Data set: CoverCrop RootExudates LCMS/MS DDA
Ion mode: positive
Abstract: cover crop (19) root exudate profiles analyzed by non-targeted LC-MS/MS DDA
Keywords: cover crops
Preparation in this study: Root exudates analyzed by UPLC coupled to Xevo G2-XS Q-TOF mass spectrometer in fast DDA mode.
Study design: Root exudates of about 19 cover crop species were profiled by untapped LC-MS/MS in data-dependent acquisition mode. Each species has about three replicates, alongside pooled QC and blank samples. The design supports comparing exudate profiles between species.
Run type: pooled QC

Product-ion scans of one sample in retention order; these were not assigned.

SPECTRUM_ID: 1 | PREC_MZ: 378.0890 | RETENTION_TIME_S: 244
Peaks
1. 139.003,100
2. 144.040,47
3. 138.995,46
4. 217.036,24
5. 256.069,16
6. 147.071,15
7. 218.034,14
8. 113.019,13
9. 149.030,12
10. 207.065,12
$$$$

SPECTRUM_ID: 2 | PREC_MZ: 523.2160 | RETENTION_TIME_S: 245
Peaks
1. 349.183,100
2. 201.132,83
3. 505.169,79
4. 315.227,75
5. 331.200,64
6. 450.297,64
7. 264.108,61
8. 388.195,59
9. 223.068,58
10. 447.133,54
$$$$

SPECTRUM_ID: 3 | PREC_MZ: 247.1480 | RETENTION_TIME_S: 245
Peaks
1. 165.102,100
2. 160.114,23
3. 174.130,23
4. 166.090,18
5. 188.147,12
6. 162.130,8
7. 146.096,6
8. 166.110,4
$$$$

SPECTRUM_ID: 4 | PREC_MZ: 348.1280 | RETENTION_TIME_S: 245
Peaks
1. 174.055,100
2. 266.146,64
3. 266.135,40
4. 201.100,23
5. 174.068,21
6. 307.161,21
7. 249.119,18
8. 267.100,16
9. 249.131,16
10. 249.067,15
$$$$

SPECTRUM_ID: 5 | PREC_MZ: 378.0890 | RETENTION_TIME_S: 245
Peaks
1. 139.000,100
2. 144.039,63
3. 199.022,22
4. 113.019,14
5. 256.072,13
6. 234.059,13
7. 213.047,12
8. 361.237,10
9. 127.037,9
10. 279.079,9
$$$$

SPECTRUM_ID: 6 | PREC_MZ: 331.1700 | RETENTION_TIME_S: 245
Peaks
1. 205.134,100
2. 217.107,41
3. 331.173,32
4. 150.020,11
5. 123.054,8
6. 206.138,8
7. 123.061,6
8. 149.036,6
9. 249.085,5
10. 111.042,4
$$$$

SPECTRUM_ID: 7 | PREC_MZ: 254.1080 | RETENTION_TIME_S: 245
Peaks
1. 172.079,100
2. 162.090,79
3. 156.080,73
4. 135.072,57
5. 236.122,39
6. 236.133,38
7. 128.063,32
8. 179.117,29
9. 129.071,28
10. 161.104,25
$$$$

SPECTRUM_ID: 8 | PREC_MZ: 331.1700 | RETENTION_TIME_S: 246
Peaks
1. 205.136,100
2. 217.103,78
3. 331.172,29
4. 249.089,17
5. 123.060,17
6. 206.134,15
7. 250.105,13
8. 150.020,12
9. 232.100,11
10. 287.213,9
$$$$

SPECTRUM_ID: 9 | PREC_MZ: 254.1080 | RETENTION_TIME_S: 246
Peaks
1. 156.083,100
2. 161.110,90
3. 172.083,87
4. 236.126,83
5. 172.073,77
6. 162.094,61
7. 107.072,51
8. 117.071,34
9. 135.068,34
10. 107.082,33
$$$$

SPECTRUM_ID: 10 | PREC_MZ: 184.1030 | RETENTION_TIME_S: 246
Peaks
1. 85.031,100
2. 85.026,43
3. 84.044,34
4. 128.060,34
5. 127.055,18
6. 168.080,18
7. 128.048,18
8. 83.084,17
9. 83.091,14
10. 129.072,13
$$$$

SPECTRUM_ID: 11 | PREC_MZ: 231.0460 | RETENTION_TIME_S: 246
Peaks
1. 171.056,100
2. 145.052,26
3. 117.058,21
4. 172.058,20
5. 172.067,15
6. 144.070,9
7. 200.060,8
8. 154.054,7
9. 104.052,6
10. 105.035,5
$$$$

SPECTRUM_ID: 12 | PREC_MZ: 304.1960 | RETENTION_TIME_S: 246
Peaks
1. 222.148,100
2. 146.095,47
3. 162.127,27
4. 202.124,20
5. 147.101,15
6. 204.140,15
7. 223.148,15
8. 146.104,14
9. 222.108,9
10. 147.108,8
$$$$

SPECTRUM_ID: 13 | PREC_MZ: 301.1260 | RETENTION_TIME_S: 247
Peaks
1. 174.057,100
2. 285.161,47
3. 100.112,42
4. 160.046,37
5. 202.053,37
6. 154.126,28
7. 72.044,27
8. 202.044,24
9. 166.126,23
10. 147.045,20
$$$$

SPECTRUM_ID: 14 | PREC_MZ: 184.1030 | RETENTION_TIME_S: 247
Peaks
1. 85.030,100
2. 85.024,39
3. 156.079,39
4. 128.061,33
5. 148.016,32
6. 168.079,30
7. 166.069,27
8. 85.035,26
9. 129.074,25
10. 95.065,25
$$$$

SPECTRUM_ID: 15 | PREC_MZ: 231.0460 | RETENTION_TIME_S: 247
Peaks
1. 171.056,100
2. 117.061,30
3. 145.053,22
4. 172.062,18
5. 154.053,14
6. 200.058,12
7. 144.070,9
8. 131.060,7
9. 115.055,7
10. 104.050,7
$$$$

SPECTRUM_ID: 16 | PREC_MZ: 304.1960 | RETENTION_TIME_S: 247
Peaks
1. 222.148,100
2. 146.097,55
3. 162.131,45
4. 228.151,22
5. 204.138,21
6. 147.103,19
7. 223.110,17
8. 164.115,16
9. 215.057,15
10. 223.158,15
$$$$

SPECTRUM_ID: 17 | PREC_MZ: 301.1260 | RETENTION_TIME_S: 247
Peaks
1. 174.055,100
2. 202.051,90
3. 160.037,42
4. 100.112,36
5. 72.046,23
6. 220.139,21
7. 147.050,20
8. 147.042,20
9. 154.128,18
10. 154.120,17
$$$$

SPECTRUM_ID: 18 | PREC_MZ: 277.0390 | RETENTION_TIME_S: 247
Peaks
1. 195.122,100
2. 112.111,33
3. 121.063,28
4. 195.131,27
5. 91.054,25
6. 194.117,22
7. 196.135,20
8. 112.115,18
9. 168.137,18
10. 92.051,18
$$$$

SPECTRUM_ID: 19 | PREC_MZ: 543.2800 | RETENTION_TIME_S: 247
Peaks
1. 133.087,100
2. 89.061,57
3. 99.044,22
4. 111.043,19
5. 155.075,18
6. 525.322,17
7. 114.094,15
8. 175.105,15
9. 177.110,14
10. 155.067,13
$$$$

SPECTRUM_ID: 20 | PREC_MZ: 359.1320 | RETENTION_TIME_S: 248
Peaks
1. 277.084,100
2. 209.059,44
3. 255.065,43
4. 237.056,24
5. 181.067,24
6. 227.071,20
7. 196.132,15
8. 131.059,15
9. 179.141,13
10. 227.084,12
$$$$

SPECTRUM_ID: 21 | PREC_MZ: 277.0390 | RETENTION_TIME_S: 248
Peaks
1. 195.123,100
2. 177.108,77
3. 91.053,63
4. 103.053,49
5. 136.966,48
6. 176.111,45
7. 194.125,45
8. 196.129,43
9. 178.084,36
10. 122.091,34
$$$$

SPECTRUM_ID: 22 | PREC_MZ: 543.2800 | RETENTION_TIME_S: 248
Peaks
1. 133.087,100
2. 155.072,66
3. 89.061,50
4. 99.045,38
5. 87.045,26
6. 508.313,21
7. 291.077,14
8. 241.194,14
9. 173.091,12
10. 503.118,11
$$$$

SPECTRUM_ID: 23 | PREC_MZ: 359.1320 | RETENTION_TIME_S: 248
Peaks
1. 255.065,100
2. 209.062,98
3. 277.086,76
4. 181.066,66
5. 244.162,62
6. 244.147,59
7. 278.139,51
8. 243.152,50
9. 341.185,48
10. 183.043,46
$$$$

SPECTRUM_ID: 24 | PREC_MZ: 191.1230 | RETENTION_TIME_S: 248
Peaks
1. 82.064,100
2. 109.076,45
3. 82.070,44
4. 91.059,26
5. 131.050,23
6. 115.054,18
7. 132.071,17
8. 117.072,14
9. 134.059,13
10. 109.083,13
$$$$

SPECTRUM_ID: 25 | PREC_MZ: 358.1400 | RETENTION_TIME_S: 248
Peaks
1. 243.152,100
2. 161.073,42
3. 244.159,14
4. 255.069,13
5. 276.100,13
6. 161.065,11
7. 241.177,9
8. 276.161,9
9. 209.062,8
10. 232.109,8
$$$$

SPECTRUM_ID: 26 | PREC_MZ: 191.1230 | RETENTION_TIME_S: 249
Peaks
1. 82.065,100
2. 109.075,46
3. 109.083,12
4. 91.055,8
5. 110.098,7
6. 115.055,7
7. 151.061,7
8. 160.065,7
9. 134.065,6
10. 150.103,6
$$$$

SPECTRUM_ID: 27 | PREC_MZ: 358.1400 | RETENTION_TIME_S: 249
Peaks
1. 243.150,100
2. 161.070,58
3. 244.158,20
4. 314.190,8
5. 149.027,7
6. 79.059,5
7. 269.186,5
8. 315.177,5
9. 276.125,5
10. 273.056,5
$$$$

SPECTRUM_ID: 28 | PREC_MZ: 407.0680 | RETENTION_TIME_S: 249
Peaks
1. 291.083,100
2. 149.032,34
3. 207.066,15
4. 201.032,15
5. 120.079,13
6. 317.108,11
7. 247.063,11
8. 112.114,10
9. 315.234,10
10. 273.111,9
$$$$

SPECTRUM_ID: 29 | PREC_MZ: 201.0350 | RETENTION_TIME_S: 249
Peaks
1. 170.049,100
2. 104.052,25
3. 142.050,19
4. 169.039,9
5. 115.045,9
6. 114.036,8
7. 141.046,6
8. 171.048,6
9. 105.034,5
10. 77.038,5
$$$$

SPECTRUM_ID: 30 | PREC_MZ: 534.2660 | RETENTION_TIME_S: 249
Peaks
1. 213.124,100
2. 214.131,11
3. 463.153,8
4. 471.251,6
5. 70.066,6
6. 165.136,6
7. 89.059,4
8. 444.075,4
9. 298.191,4
10. 516.161,4
$$$$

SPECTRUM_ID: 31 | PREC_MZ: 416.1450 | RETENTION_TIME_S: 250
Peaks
1. 243.150,100
2. 372.194,27
3. 372.180,14
4. 174.147,12
5. 215.059,10
6. 161.075,9
7. 156.137,9
8. 244.146,9
9. 373.194,9
10. 416.149,9
$$$$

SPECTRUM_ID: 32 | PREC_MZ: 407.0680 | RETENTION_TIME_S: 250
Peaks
1. 291.085,100
2. 149.020,28
3. 292.096,12
4. 215.093,11
5. 134.070,11
6. 317.101,11
7. 150.034,10
8. 215.051,10
9. 349.055,10
10. 247.069,9
$$$$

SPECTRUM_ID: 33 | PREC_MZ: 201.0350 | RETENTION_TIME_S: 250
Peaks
1. 170.048,100
2. 104.050,22
3. 142.053,15
4. 171.051,15
5. 115.042,14
6. 169.038,7
7. 104.028,7
8. 127.062,6
9. 114.032,6
10. 174.055,5
$$$$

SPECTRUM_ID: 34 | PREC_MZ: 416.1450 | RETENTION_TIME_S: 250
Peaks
1. 243.147,100
2. 243.156,50
3. 372.191,48
4. 174.155,28
5. 161.075,24
6. 373.192,19
7. 208.132,19
8. 174.146,18
9. 114.094,15
10. 215.055,15
$$$$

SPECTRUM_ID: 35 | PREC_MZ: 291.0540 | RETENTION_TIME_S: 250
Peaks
1. 191.131,100
2. 246.184,41
3. 129.070,10
4. 273.076,10
5. 236.072,8
6. 146.095,7
7. 121.088,7
8. 274.187,7
9. 144.050,6
10. 274.174,6
$$$$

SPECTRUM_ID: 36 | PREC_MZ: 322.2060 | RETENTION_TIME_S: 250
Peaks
1. 222.149,100
2. 124.114,59
3. 240.160,51
4. 194.152,19
5. 96.081,18
6. 125.118,16
7. 194.161,15
8. 165.094,14
9. 223.150,11
10. 159.010,9
$$$$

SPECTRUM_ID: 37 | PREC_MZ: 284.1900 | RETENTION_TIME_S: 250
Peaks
1. 125.097,100
2. 143.106,46
3. 112.113,38
4. 166.129,22
5. 97.101,18
6. 107.085,18
7. 266.211,16
8. 83.049,13
9. 98.061,12
10. 107.092,12
$$$$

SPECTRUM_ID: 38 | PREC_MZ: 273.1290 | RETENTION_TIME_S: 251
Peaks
1. 160.063,100
2. 175.086,94
3. 160.078,17
4. 258.143,12
5. 148.083,10
6. 192.096,9
7. 161.067,9
8. 148.075,8
9. 176.086,8
10. 146.097,7
$$$$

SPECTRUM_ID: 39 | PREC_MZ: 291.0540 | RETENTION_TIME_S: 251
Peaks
1. 191.132,100
2. 246.186,30
3. 146.100,23
4. 274.183,15
5. 121.087,10
6. 192.106,10
7. 105.034,10
8. 129.068,9
9. 263.085,8
10. 273.067,8
$$$$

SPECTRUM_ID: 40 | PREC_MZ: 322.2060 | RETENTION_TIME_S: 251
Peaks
1. 222.150,100
2. 124.113,75
3. 240.161,67
4. 194.157,30
5. 96.081,24
6. 125.118,20
7. 159.013,20
8. 149.024,11
9. 165.089,10
10. 223.152,9
$$$$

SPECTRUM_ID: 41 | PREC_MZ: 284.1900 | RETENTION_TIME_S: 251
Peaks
1. 125.097,100
2. 143.107,35
3. 140.109,19
4. 142.124,17
5. 107.085,16
6. 97.105,16
7. 112.113,15
8. 266.214,12
9. 109.068,12
10. 202.083,12
$$$$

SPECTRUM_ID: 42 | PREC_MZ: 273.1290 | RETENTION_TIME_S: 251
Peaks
1. 175.087,100
2. 160.066,89
3. 108.046,30
4. 148.076,19
5. 160.078,18
6. 176.092,11
7. 192.098,10
8. 192.147,9
9. 157.073,8
10. 187.095,8
$$$$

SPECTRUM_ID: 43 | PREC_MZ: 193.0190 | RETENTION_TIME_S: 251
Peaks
1. 149.024,100
2. 121.030,32
3. 93.034,12
4. 121.024,11
5. 65.039,7
6. 111.097,6
7. 150.026,6
$$$$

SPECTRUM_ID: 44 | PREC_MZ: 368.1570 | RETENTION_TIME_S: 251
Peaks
1. 286.108,100
2. 268.099,13
3. 287.111,11
4. 269.105,4
$$$$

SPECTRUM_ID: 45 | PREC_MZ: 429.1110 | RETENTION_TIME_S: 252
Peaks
1. 371.090,100
2. 215.056,98
3. 157.049,75
4. 255.086,74
5. 215.088,35
6. 325.096,29
7. 179.031,29
8. 264.143,20
9. 344.676,20
10. 273.094,19
$$$$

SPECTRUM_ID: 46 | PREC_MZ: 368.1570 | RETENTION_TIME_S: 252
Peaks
1. 286.108,100
2. 268.099,11
3. 287.106,6
4. 287.118,5
$$$$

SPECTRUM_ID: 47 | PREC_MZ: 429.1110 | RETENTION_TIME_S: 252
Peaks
1. 215.054,100
2. 371.105,99
3. 325.095,88
4. 157.047,78
5. 157.056,72
6. 179.032,57
7. 255.081,54
8. 348.146,50
9. 412.245,49
10. 215.089,47
$$$$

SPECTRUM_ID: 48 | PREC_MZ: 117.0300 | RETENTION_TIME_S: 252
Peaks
1. 89.039,100
2. 90.046,41
3. 91.056,19
4. 115.054,16
5. 77.036,10
6. 90.054,7
7. 58.066,5
$$$$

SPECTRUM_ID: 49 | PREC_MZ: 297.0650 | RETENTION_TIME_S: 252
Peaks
1. 200.072,100
2. 215.085,35
3. 216.100,15
4. 197.075,14
5. 118.047,12
6. 252.110,12
7. 214.080,9
8. 198.099,9
9. 279.150,9
10. 198.054,8
$$$$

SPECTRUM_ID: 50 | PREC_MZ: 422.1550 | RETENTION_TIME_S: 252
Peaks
1. 207.067,100
2. 149.024,56
3. 208.070,18
4. 167.030,16
5. 167.040,9
6. 260.140,5
7. 197.104,5
8. 364.228,5
9. 340.188,4
10. 124.082,4
$$$$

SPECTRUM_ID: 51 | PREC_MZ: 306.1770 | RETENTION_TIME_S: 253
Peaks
1. 160.077,100
2. 263.083,35
3. 117.056,34
4. 224.127,32
5. 145.054,27
6. 91.057,25
7. 206.120,25
8. 132.083,25
9. 248.163,23
10. 163.076,22
$$$$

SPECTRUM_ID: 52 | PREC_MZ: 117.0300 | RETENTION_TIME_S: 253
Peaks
1. 89.040,100
2. 90.047,34
3. 91.052,21
4. 115.054,21
5. 77.042,4
$$$$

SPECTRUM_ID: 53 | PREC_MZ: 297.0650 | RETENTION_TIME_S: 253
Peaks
1. 200.071,100
2. 215.094,90
3. 200.081,62
4. 145.034,27
5. 214.084,24
6. 197.070,24
7. 216.102,19
8. 216.078,17
9. 254.097,16
10. 136.079,16
$$$$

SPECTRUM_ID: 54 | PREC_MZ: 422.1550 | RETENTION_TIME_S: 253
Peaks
1. 207.065,100
2. 149.024,99
3. 167.035,28
4. 208.071,10
5. 198.115,7
6. 150.032,7
7. 163.074,6
8. 178.092,4
9. 240.155,4
$$$$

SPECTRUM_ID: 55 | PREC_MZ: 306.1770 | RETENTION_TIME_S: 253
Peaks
1. 263.085,100
2. 224.131,63
3. 206.115,56
4. 145.050,49
5. 117.072,46
6. 224.070,42
7. 117.064,42
8. 160.077,42
9. 225.127,37
10. 160.118,32
$$$$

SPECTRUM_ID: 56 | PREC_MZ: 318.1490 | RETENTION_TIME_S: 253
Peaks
1. 301.155,100
2. 273.158,27
3. 218.081,15
4. 302.159,13
5. 237.122,9
6. 203.082,6
7. 136.083,5
8. 236.126,5
9. 274.162,5
10. 118.069,4
$$$$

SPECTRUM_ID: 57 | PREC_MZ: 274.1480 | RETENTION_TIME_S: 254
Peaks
1. 149.022,100
2. 229.135,95
3. 129.073,84
4. 149.031,60
5. 174.085,44
6. 257.174,37
7. 146.100,37
8. 157.066,35
9. 229.147,34
10. 193.136,33
$$$$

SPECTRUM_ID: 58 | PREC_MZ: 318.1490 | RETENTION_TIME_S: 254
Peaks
1. 301.155,100
2. 273.158,44
3. 301.169,37
4. 302.162,22
5. 236.097,18
6. 236.129,16
7. 218.087,16
8. 191.081,12
9. 237.124,11
10. 118.061,10
$$$$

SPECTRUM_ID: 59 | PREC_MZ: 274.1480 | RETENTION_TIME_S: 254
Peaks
1. 149.024,100
2. 149.033,45
3. 172.114,34
4. 193.105,23
5. 199.040,22
6. 274.148,21
7. 229.141,21
8. 229.132,20
9. 217.070,18
10. 91.056,17
$$$$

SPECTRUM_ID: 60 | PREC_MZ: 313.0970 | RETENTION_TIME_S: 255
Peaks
1. 197.041,100
2. 231.076,79
3. 267.090,62
4. 240.113,61
5. 296.116,59
6. 240.098,53
7. 255.067,51
8. 214.053,47
9. 198.099,45
10. 213.060,45
$$$$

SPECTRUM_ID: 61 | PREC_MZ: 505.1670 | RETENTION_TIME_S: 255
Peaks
1. 273.095,100
2. 179.032,38
3. 447.148,23
4. 331.139,11
5. 274.099,9
6. 215.054,8
7. 100.119,5
8. 401.149,5
9. 401.132,4
10. 313.123,4
$$$$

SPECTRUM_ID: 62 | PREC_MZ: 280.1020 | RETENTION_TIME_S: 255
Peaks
1. 199.084,100
2. 212.070,79
3. 199.072,48
4. 120.084,33
5. 198.063,32
6. 280.100,30
7. 202.058,26
8. 202.048,26
9. 167.073,24
10. 149.024,23
$$$$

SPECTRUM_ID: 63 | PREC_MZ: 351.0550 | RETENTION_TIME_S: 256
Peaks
1. 333.179,100
2. 152.057,68
3. 149.023,55
4. 215.054,53
5. 122.068,46
6. 205.982,43
7. 224.068,40
8. 204.981,39
9. 287.237,39
10. 263.125,38
$$$$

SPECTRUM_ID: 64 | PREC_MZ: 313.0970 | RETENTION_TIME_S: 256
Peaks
1. 197.043,100
2. 214.060,76
3. 232.105,54
4. 190.007,48
5. 231.118,48
6. 251.102,47
7. 169.061,47
8. 295.058,46
9. 189.005,44
10. 255.083,43
$$$$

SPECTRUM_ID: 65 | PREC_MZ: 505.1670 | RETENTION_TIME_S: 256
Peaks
1. 273.093,100
2. 179.032,37
3. 447.141,8
4. 274.103,8
5. 401.139,7
6. 331.136,7
7. 255.081,7
8. 157.052,6
9. 215.049,6
10. 429.135,5
$$$$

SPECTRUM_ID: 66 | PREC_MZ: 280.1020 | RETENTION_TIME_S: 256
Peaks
1. 199.083,100
2. 212.071,99
3. 120.081,83
4. 211.064,37
5. 199.074,37
6. 133.100,34
7. 220.129,34
8. 198.069,30
9. 280.099,28
10. 238.143,25
$$$$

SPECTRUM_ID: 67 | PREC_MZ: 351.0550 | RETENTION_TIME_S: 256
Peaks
1. 333.162,100
2. 204.986,95
3. 311.107,59
4. 149.022,55
5. 270.084,53
6. 162.990,47
7. 334.168,46
8. 136.090,43
9. 161.042,42
10. 156.104,40
$$$$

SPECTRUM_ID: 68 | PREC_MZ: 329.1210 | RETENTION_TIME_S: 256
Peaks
1. 203.082,100
2. 160.076,56
3. 285.159,50
4. 176.072,10
5. 286.164,6
6. 204.080,5
7. 174.080,5
8. 148.076,5
9. 134.060,5
10. 161.078,4
$$$$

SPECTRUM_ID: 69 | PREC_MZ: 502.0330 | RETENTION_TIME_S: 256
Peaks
1. 385.972,100
2. 341.983,30
3. 149.024,27
4. 386.973,17
5. 251.989,12
6. 313.986,11
7. 242.001,9
8. 269.996,9
9. 357.016,8
10. 279.984,8
$$$$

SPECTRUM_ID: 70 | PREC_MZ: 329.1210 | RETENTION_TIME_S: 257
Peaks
1. 203.082,100
2. 285.161,50
3. 160.075,48
4. 286.163,9
5. 204.086,8
6. 176.071,7
7. 174.081,7
8. 283.145,5
9. 146.060,5
10. 148.076,4
$$$$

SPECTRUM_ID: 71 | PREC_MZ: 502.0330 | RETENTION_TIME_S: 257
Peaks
1. 385.974,100
2. 341.983,34
3. 149.025,27
4. 386.974,21
5. 279.984,17
6. 242.005,16
7. 251.989,10
8. 226.006,10
9. 357.019,8
10. 340.183,6
$$$$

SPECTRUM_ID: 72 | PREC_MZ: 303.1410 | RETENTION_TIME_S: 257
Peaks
1. 204.067,100
2. 285.160,96
3. 203.083,58
4. 221.093,16
5. 176.963,16
6. 220.955,14
7. 189.042,13
8. 286.166,11
9. 222.149,10
10. 205.073,10
$$$$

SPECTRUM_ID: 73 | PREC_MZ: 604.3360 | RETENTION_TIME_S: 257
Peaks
1. 133.086,100
2. 587.327,76
3. 89.060,35
4. 155.072,31
5. 99.043,23
6. 177.106,20
7. 588.341,19
8. 261.133,16
9. 177.115,16
10. 239.150,15
$$$$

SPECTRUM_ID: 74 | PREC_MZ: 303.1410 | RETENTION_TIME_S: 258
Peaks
1. 204.067,100
2. 285.163,32
3. 203.082,31
4. 176.966,13
5. 220.955,13
6. 189.039,12
7. 148.970,10
8. 221.093,9
9. 286.175,9
10. 189.050,8
$$$$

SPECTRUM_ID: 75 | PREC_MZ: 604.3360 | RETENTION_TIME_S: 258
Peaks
1. 133.087,100
2. 587.333,92
3. 155.070,47
4. 89.060,45
5. 177.115,25
6. 125.061,19
7. 331.179,19
8. 173.085,18
9. 99.045,15
10. 199.097,12
$$$$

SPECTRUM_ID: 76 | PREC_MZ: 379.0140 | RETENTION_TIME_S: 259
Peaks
1. 149.023,100
2. 231.086,95
3. 229.086,75
4. 207.066,44
5. 167.085,31
6. 211.070,30
7. 211.079,30
8. 321.098,21
9. 229.045,17
10. 149.034,17
$$$$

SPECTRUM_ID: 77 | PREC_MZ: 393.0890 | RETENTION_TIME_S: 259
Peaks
1. 349.129,100
2. 350.126,20
3. 307.121,19
4. 149.022,14
5. 311.165,14
6. 168.066,13
7. 294.135,13
8. 250.152,11
9. 207.076,10
10. 250.134,9
$$$$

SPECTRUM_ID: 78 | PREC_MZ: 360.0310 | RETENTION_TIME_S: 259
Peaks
1. 149.024,100
2. 204.982,65
3. 258.994,16
4. 207.067,15
5. 220.953,11
6. 215.006,10
7. 121.028,10
8. 150.028,5
9. 278.130,5
10. 154.962,5
$$$$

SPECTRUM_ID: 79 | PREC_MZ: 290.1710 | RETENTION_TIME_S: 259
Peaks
1. 190.123,100
2. 162.060,67
3. 216.151,62
4. 272.203,58
5. 145.062,56
6. 209.092,55
7. 134.098,51
8. 184.091,46
9. 220.136,45
10. 130.065,43
$$$$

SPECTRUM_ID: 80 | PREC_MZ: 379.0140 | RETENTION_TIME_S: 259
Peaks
1. 231.081,100
2. 229.087,71
3. 149.023,64
4. 211.074,55
5. 207.065,39
6. 112.115,23
7. 287.133,22
8. 321.100,22
9. 232.095,16
10. 298.111,15
$$$$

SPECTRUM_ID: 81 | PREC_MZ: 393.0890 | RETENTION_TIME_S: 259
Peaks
1. 349.129,100
2. 307.115,19
3. 168.067,18
4. 193.060,11
5. 350.237,11
6. 350.127,9
7. 227.126,9
8. 196.071,9
9. 245.067,9
10. 312.088,9
$$$$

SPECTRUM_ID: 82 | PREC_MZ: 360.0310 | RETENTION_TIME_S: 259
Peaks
1. 149.025,100
2. 204.981,54
3. 220.957,34
4. 263.030,16
5. 207.066,12
6. 258.993,11
7. 278.139,10
8. 154.967,8
9. 256.071,8
10. 259.998,8
$$$$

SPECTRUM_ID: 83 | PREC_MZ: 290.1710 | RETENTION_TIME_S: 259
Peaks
1. 208.097,100
2. 162.134,68
3. 203.106,59
4. 114.091,58
5. 272.204,57
6. 127.051,55
7. 272.215,52
8. 146.096,52
9. 157.073,52
10. 162.060,51
$$$$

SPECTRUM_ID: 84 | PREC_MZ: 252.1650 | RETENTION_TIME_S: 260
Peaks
1. 151.077,100
2. 178.098,22
3. 223.157,19
4. 189.129,18
5. 161.134,17
6. 163.075,15
7. 165.090,15
8. 207.138,14
9. 95.085,10
10. 123.081,9
$$$$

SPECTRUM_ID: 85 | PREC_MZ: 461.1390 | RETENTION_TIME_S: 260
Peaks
1. 229.069,100
2. 269.100,44
3. 357.116,37
4. 287.113,36
5. 357.020,16
6. 179.031,15
7. 215.055,14
8. 171.066,13
9. 403.127,13
10. 403.111,11
$$$$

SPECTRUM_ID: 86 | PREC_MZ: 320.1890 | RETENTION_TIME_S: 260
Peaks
1. 230.190,100
2. 216.180,34
3. 231.195,32
4. 274.214,24
5. 149.023,19
6. 238.143,18
7. 134.096,12
8. 232.203,10
9. 303.211,10
10. 162.035,9
$$$$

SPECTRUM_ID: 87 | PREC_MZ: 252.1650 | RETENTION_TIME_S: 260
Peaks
1. 151.077,100
2. 163.077,28
3. 207.139,17
4. 189.128,16
5. 178.101,16
6. 165.095,14
7. 123.081,14
8. 223.155,13
9. 133.099,10
10. 95.087,10
$$$$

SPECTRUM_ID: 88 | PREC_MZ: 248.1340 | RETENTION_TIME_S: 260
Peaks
1. 160.113,100
2. 162.127,12
3. 161.119,12
4. 147.109,10
5. 190.085,8
6. 188.146,8
7. 202.160,8
8. 146.098,6
9. 167.120,5
$$$$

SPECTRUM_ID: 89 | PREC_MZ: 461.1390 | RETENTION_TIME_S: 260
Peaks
1. 229.069,100
2. 269.103,48
3. 287.110,41
4. 357.114,35
5. 179.031,34
6. 357.023,23
7. 171.064,21
8. 403.125,12
9. 179.040,11
10. 149.026,9
$$$$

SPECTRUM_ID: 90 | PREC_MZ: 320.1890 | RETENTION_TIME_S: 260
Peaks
1. 230.190,100
2. 216.174,95
3. 231.197,73
4. 230.202,50
5. 238.147,35
6. 239.148,31
7. 149.026,29
8. 274.223,24
9. 148.113,23
10. 238.123,21
$$$$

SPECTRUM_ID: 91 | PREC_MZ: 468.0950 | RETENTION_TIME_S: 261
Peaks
1. 204.981,100
2. 167.034,89
3. 352.999,87
4. 385.973,61
5. 429.051,60
6. 149.023,56
7. 371.008,42
8. 205.986,11
9. 341.984,10
10. 386.973,9
$$$$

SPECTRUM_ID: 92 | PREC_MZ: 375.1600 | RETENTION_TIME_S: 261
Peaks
1. 204.981,100
2. 261.130,57
3. 352.999,40
4. 167.034,24
5. 149.024,23
6. 261.140,19
7. 168.000,7
8. 149.035,5
9. 371.010,5
10. 375.164,4
$$$$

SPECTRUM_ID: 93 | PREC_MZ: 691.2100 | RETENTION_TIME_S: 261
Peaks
1. 379.045,100
2. 329.312,62
3. 560.816,62
4. 162.031,57
5. 467.098,56
6. 646.197,56
7. 298.145,49
8. 381.116,49
9. 664.689,48
10. 296.156,45
$$$$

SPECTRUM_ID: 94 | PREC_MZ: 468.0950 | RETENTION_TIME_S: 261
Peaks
1. 167.034,100
2. 352.998,88
3. 204.980,86
4. 429.050,73
5. 385.972,71
6. 149.024,65
7. 371.009,34
8. 204.989,26
9. 207.065,22
10. 430.059,15
$$$$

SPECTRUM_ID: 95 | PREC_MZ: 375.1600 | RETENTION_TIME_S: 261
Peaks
1. 204.982,100
2. 261.131,45
3. 352.996,33
4. 167.036,18
5. 149.022,14
6. 353.010,10
7. 357.166,8
8. 207.062,6
9. 149.031,4
$$$$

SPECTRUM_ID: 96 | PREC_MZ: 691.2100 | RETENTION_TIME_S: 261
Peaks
1. 691.219,100
2. 643.222,8
3. 157.060,8
4. 351.082,7
5. 407.126,7
6. 528.157,7
7. 602.346,6
8. 462.665,6
9. 580.254,6
10. 351.180,6
$$$$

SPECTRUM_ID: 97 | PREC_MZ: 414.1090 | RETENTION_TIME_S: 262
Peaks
1. 250.036,100
2. 149.024,62
3. 278.029,45
4. 243.149,32
5. 204.979,23
6. 296.036,18
7. 112.113,14
8. 114.091,11
9. 396.324,11
10. 268.049,11
$$$$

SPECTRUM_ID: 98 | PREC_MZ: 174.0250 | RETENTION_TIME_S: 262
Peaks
1. 131.037,100
2. 116.050,58
3. 159.031,34
4. 103.043,21
5. 89.039,19
6. 160.031,9
7. 118.064,8
8. 144.053,8
9. 117.054,7
10. 115.049,5
$$$$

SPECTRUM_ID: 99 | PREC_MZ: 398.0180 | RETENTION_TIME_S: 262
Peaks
1. 357.020,100
2. 311.019,31
3. 316.114,27
4. 112.115,17
5. 149.028,16
6. 215.052,14
7. 298.110,13
8. 316.130,13
9. 358.032,10
10. 265.113,10
$$$$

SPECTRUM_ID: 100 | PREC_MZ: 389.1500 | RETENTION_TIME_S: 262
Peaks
1. 224.093,100
2. 285.133,91
3. 242.104,62
4. 273.100,62
5. 331.141,44
6. 202.110,31
7. 215.125,30
8. 157.052,30
9. 99.008,30
10. 112.114,29
$$$$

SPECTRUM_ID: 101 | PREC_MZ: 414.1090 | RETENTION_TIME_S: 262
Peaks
1. 250.036,100
2. 149.023,67
3. 204.983,47
4. 278.030,41
5. 100.114,39
6. 296.042,38
7. 243.154,35
8. 114.095,26
9. 154.967,24
10. 396.320,23
$$$$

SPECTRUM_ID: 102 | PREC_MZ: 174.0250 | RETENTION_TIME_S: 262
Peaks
1. 131.035,100
2. 116.050,70
3. 159.029,59
4. 131.043,43
5. 103.042,41
6. 89.041,27
7. 144.047,18
8. 119.086,14
9. 77.039,13
10. 131.072,12
$$$$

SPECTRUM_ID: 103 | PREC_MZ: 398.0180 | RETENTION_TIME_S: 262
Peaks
1. 357.021,100
2. 316.117,29
3. 358.025,11
4. 381.202,10
5. 112.113,9
6. 149.030,9
7. 341.123,8
8. 317.121,7
9. 267.023,7
10. 311.016,7
$$$$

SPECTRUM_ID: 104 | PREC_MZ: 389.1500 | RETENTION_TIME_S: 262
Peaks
1. 224.091,100
2. 202.107,54
3. 242.098,53
4. 273.094,49
5. 157.051,47
6. 285.130,41
7. 224.099,29
8. 99.010,27
9. 331.136,25
10. 344.105,24
$$$$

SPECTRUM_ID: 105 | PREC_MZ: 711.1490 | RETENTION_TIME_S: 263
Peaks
1. 429.053,100
2. 487.088,13
3. 352.992,12
4. 430.049,10
5. 371.008,10
6. 372.012,5
7. 539.202,4
$$$$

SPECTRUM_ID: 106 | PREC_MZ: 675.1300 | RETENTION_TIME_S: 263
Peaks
1. 162.038,100
2. 472.107,8
3. 145.045,6
4. 145.061,6
5. 595.226,6
6. 163.064,5
7. 149.028,5
8. 163.039,5
9. 395.003,4
$$$$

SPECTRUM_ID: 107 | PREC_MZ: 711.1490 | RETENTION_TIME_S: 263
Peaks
1. 429.051,100
2. 430.059,23
3. 487.093,16
4. 371.005,7
5. 694.506,7
6. 352.992,7
7. 353.005,6
8. 488.105,5
$$$$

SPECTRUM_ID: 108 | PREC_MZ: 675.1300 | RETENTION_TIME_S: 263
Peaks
1. 162.037,100
2. 498.262,28
3. 127.042,24
4. 81.074,22
5. 658.266,20
6. 395.007,19
7. 491.279,18
8. 472.115,17
9. 656.211,16
10. 335.107,14
$$$$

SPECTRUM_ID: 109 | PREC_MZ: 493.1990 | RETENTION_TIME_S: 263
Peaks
1. 357.024,100
2. 149.023,81
3. 359.011,80
4. 435.215,70
5. 207.064,54
6. 431.240,47
7. 359.028,31
8. 435.231,29
9. 287.032,29
10. 411.236,28
$$$$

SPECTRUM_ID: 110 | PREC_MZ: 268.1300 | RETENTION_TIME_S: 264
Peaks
1. 186.090,100
2. 186.099,45
3. 165.030,10
4. 194.133,6
5. 134.023,6
6. 161.096,6
7. 169.085,6
8. 229.015,5
9. 160.048,5
10. 171.094,5
$$$$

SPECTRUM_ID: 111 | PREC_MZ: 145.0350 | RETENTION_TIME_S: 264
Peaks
1. 115.055,100
2. 127.055,62
3. 91.055,49
4. 117.070,15
5. 116.063,15
6. 128.061,11
7. 101.039,8
8. 128.053,6
9. 90.044,6
10. 128.046,6
$$$$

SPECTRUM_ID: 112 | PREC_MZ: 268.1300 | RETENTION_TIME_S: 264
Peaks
1. 186.088,100
2. 186.100,51
3. 187.095,31
4. 128.064,24
5. 187.106,18
6. 122.061,17
7. 153.029,16
8. 98.099,16
9. 167.084,16
10. 105.041,15
$$$$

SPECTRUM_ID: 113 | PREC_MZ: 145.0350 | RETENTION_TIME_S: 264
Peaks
1. 115.054,100
2. 127.054,90
3. 91.055,51
4. 128.053,21
5. 117.072,15
6. 115.063,14
7. 126.048,10
8. 117.065,9
9. 128.063,8
10. 116.058,7
$$$$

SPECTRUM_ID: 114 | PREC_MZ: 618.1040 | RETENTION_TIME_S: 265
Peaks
1. 162.038,100
2. 149.025,23
3. 145.051,22
4. 167.035,9
5. 163.039,5
6. 614.766,5
$$$$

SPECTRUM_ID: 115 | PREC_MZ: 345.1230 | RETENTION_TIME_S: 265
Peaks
1. 229.072,100
2. 219.147,79
3. 149.027,56
4. 246.120,50
5. 229.064,43
6. 264.162,43
7. 129.000,39
8. 246.107,38
9. 264.125,37
10. 287.115,37
$$$$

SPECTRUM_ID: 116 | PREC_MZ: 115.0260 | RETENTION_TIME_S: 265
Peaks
1. 89.044,100
2. 89.037,65
3. 63.022,10
4. 75.023,8
5. 65.043,7
6. 65.037,6
7. 90.038,4
$$$$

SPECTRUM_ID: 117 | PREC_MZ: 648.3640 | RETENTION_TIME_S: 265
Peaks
1. 631.354,100
2. 133.087,72
3. 155.072,36
4. 177.113,28
5. 261.139,24
6. 648.372,17
7. 99.048,16
8. 632.346,13
9. 89.059,13
10. 632.369,12
$$$$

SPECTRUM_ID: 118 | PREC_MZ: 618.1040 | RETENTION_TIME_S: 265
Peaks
1. 162.039,100
2. 149.024,25
3. 145.048,12
4. 163.039,12
5. 163.050,8
6. 167.043,8
7. 85.030,7
8. 167.034,6
9. 109.029,4
$$$$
